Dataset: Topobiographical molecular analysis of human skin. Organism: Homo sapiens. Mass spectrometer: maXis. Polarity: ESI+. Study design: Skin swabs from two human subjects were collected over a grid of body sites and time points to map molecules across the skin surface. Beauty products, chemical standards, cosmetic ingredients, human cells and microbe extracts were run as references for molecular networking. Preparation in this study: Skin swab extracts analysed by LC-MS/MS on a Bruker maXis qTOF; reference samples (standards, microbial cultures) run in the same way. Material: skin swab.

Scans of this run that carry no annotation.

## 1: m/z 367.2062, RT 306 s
254.125   999, 263.132   386, 330.186   208, 365.133   203, 255.125   162, 299.093   146, 264.132   136, 226.106   128, 257.086   110, 269.086   107, 367.204   104, 227.072   99, 329.125   99, 253.125   96, 283.101   88, 177.130   82, 159.117   72, 247.120   72, 265.127   72, 135.117   69, 239.072   69, 209.062   67, 107.086   66, 293.163   66, 346.118   64, 206.033   59, 225.031   59, 300.093   58

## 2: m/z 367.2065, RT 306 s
254.124   999, 264.130   293, 255.127   230, 263.129   224, 330.184   167, 365.139   158, 257.084   138, 283.097   134, 226.108   126, 330.685   122, 293.163   116, 151.112   98, 253.128   96, 239.075   93, 346.115   89, 153.128   86, 299.095   84, 265.131   83, 149.133   81, 247.124   78, 202.080   72, 170.004   71, 209.061   69, 331.185   69, 367.208   66, 331.117   65, 256.123   63, 313.111   63

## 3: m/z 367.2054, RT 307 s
254.124   999, 264.129   220, 153.126   168, 330.686   166, 365.134   158, 263.127   154, 329.130   129, 330.181   120, 202.083   98, 265.127   96, 151.111   89, 209.059   87, 209.152   87, 346.114   87, 141.114   83, 262.131   77, 193.075   69, 247.123   64, 97.102   62, 181.017   62, 327.092   62, 133.101   58, 239.073   56, 247.154   56, 219.011   54, 325.112   54, 329.171   54, 201.093   52

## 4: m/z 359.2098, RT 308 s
255.143   999, 227.131   495, 218.125   164, 160.078   133, 209.120   119, 163.074   116, 246.139   109, 153.128   98, 256.145   83, 199.117   81, 262.162   81, 301.133   78, 209.083   71, 211.115   71, 188.080   67, 264.148   60, 269.104   59, 254.135   50, 190.092   48, 109.101   47, 126.051   47, 208.108   47, 243.145   45, 141.066   43, 172.099   43, 181.106   43, 233.088   43, 329.126   43

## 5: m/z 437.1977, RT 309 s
437.194   999, 215.037   37, 285.167   37, 288.092   37, 196.022   36, 255.144   36, 285.791   34, 232.040   31, 326.113   31, 406.664   30, 159.075   29, 299.088   29, 367.857   29, 172.019   27, 379.100   24, 249.150   21

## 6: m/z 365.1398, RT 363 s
365.137   999, 266.922   105, 231.160   86, 300.871   82, 363.121   82, 101.949   78, 173.008   78, 174.985   74, 187.992   74, 304.260   74, 319.881   74, 349.892   74

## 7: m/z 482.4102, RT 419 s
465.378   999, 271.264   209, 466.378   196, 177.108   145, 482.409   141, 283.174   132, 133.084   111, 141.159   102, 353.861   94, 442.940   94, 467.397   94, 183.210   90, 359.866   90, 399.801   90, 421.340   90, 456.525   90, 210.020   81, 277.209   81, 317.900   81, 465.571   81, 395.228   68

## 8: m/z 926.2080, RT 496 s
922.010   999, 923.009   271, 924.006   138, 926.201   126, 173.160   70, 115.118   56, 654.656   51, 779.423   51, 922.935   48, 369.800   46, 464.353   46, 577.314   46, 615.506   46, 788.770   46, 790.002   44

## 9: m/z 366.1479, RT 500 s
203.060   999, 141.112   959, 219.085   959, 325.032   959, 133.093   919, 98.984   879, 158.959   759, 285.284   759, 285.926   759, 320.849   559

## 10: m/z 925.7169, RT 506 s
922.012   999, 923.012   454, 924.015   143, 115.112   88, 925.706   60, 177.109   58, 310.297   58, 133.100   56, 922.664   54, 918.200   50, 771.213   46, 117.096   44, 879.264   42, 231.196   40, 233.172   40, 241.847   40, 448.763   40

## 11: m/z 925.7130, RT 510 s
922.009   999, 923.013   632, 925.709   485, 789.988   362, 677.976   240, 565.958   232, 924.019   215, 247.935   160, 321.929   143, 678.974   126, 543.956   122, 790.976   122, 231.189   118, 722.446   114, 237.977   110, 924.120   110, 115.112   105, 269.716   105, 298.936   105, 119.010   101, 197.001   101, 300.923   101, 362.958   101, 250.944   97, 159.132   93, 243.174   93, 245.933   93, 881.637   93

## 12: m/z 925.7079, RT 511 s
922.011   999, 923.009   829, 925.701   318, 924.029   154, 117.091   73, 319.863   68, 590.507   63, 231.202   60, 485.373   60, 185.130   57, 387.272   57, 215.160   55, 922.290   55, 233.178   52, 284.821   52, 347.172   52, 387.816   52, 921.204   52, 921.650   52, 115.112   50, 232.201   50, 455.192   50, 581.066   50, 309.276   47, 619.519   42

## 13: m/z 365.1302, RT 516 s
98.984   999, 243.104   403, 141.114   351, 145.007   333, 275.259   333, 341.256   333, 158.963   263

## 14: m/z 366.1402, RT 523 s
366.140   999, 199.074   733, 94.037   666, 98.980   666, 98.994   632, 162.907   632, 133.083   533

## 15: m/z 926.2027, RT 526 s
922.011   999, 923.012   698, 926.202   243, 924.014   181, 117.094   123, 310.284   105, 783.637   95, 173.154   77, 370.788   74, 191.168   71, 347.287   68, 685.326   68, 231.192   65, 567.796   65, 619.528   65, 667.452   65, 350.247   61, 853.788   61, 141.112   58, 325.248   58, 583.441   58, 667.627   58, 922.665   58, 921.846   52, 790.992   46, 677.998   40

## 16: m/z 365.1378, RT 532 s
365.137   999, 129.986   250

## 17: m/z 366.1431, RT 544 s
366.140   999, 296.902   383, 141.110   333, 227.100   333, 93.024   316, 214.970   316, 285.823   300

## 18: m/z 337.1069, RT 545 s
337.105   999, 184.887   110, 308.911   80, 176.995   73, 252.872   73, 294.239   66, 173.139   63, 279.156   63, 224.879   53, 318.879   53

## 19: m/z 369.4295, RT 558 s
369.430   999, 284.821   94, 282.818   83, 299.944   72, 315.978   72

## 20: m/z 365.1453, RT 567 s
292.251   999, 363.213   999, 107.962   904, 184.887   714

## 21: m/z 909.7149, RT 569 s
906.745   999, 255.235   951, 309.284   856, 265.259   761, 668.783   642, 242.897   594, 133.089   571, 681.492   547, 858.916   547, 710.764   523, 232.143   500, 327.313   500, 712.780   500, 857.722   500, 905.635   476, 227.199   452, 658.381   452, 670.470   452, 907.317   452, 311.291   404, 709.541   380, 710.514   333

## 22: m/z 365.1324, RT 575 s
365.135   999, 109.059   80, 163.074   76, 363.215   76

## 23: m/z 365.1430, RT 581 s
192.947   999, 363.246   959, 240.017   920, 132.074   880, 331.183   880, 282.945   839, 107.967   799, 129.989   799, 159.966   799, 133.084   759, 243.099   759
